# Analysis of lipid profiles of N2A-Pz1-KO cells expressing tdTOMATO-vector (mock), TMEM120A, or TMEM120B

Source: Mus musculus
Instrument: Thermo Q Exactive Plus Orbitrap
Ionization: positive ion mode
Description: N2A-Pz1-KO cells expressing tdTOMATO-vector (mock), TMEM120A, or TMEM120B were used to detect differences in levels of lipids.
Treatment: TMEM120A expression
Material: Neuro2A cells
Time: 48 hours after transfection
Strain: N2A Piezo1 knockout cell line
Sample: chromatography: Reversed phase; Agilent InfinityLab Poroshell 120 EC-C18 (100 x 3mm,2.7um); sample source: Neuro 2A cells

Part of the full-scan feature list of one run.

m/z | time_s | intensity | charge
350.326 | 599 | 3.0e5 | -
492.331 | 599 | 1.7e5 | -
333.299 | 599 | 1.3e5 | -
375.366 | 599 | 1.2e5 | -
420.404 | 599 | 1.2e5 | -
317.247 | 599 | 1.2e5 | -
412.414 | 599 | 1.1e5 | -
463.299 | 599 | 1.1e5 | -
465.297 | 600 | 1.8e5 | -
579.426 | 600 | 1.1e5 | -
634.371 | 600 | 9.5e4 | 1
676.454 | 600 | 2.6e5 | 1
562.410 | 601 | 1.3e5 | 1
674.438 | 601 | 1.2e5 | 1
451.274 | 601 | 1.1e5 | -
652.454 | 602 | 1.5e5 | 1
411.171 | 602 | 3.5e5 | 1
668.449 | 602 | 2.9e5 | 1
558.352 | 602 | 2.4e5 | 1
455.392 | 602 | 8.7e4 | -
302.245 | 603 | 5.0e5 | -
496.420 | 603 | 4.7e5 | -
325.321 | 603 | 2.1e5 | -
531.361 | 603 | 5.4e5 | -
604.394 | 603 | 3.4e5 | 1
428.198 | 603 | 1.1e5 | -
411.252 | 603 | 9.3e4 | -
584.419 | 603 | 8.8e4 | -
454.389 | 604 | 2.7e5 | -
498.276 | 604 | 2.8e5 | -
303.248 | 604 | 9.2e4 | -
512.292 | 605 | 2.9e5 | 1
583.416 | 605 | 3.7e5 | -
420.331 | 606 | 1.8e5 | -
337.271 | 606 | 1.3e5 | -
638.402 | 606 | 1.0e5 | -
681.360 | 606 | 1.4e5 | -
317.268 | 606 | 1.2e5 | 1
720.480 | 606 | 1.0e5 | -
652.418 | 606 | 9.1e4 | -
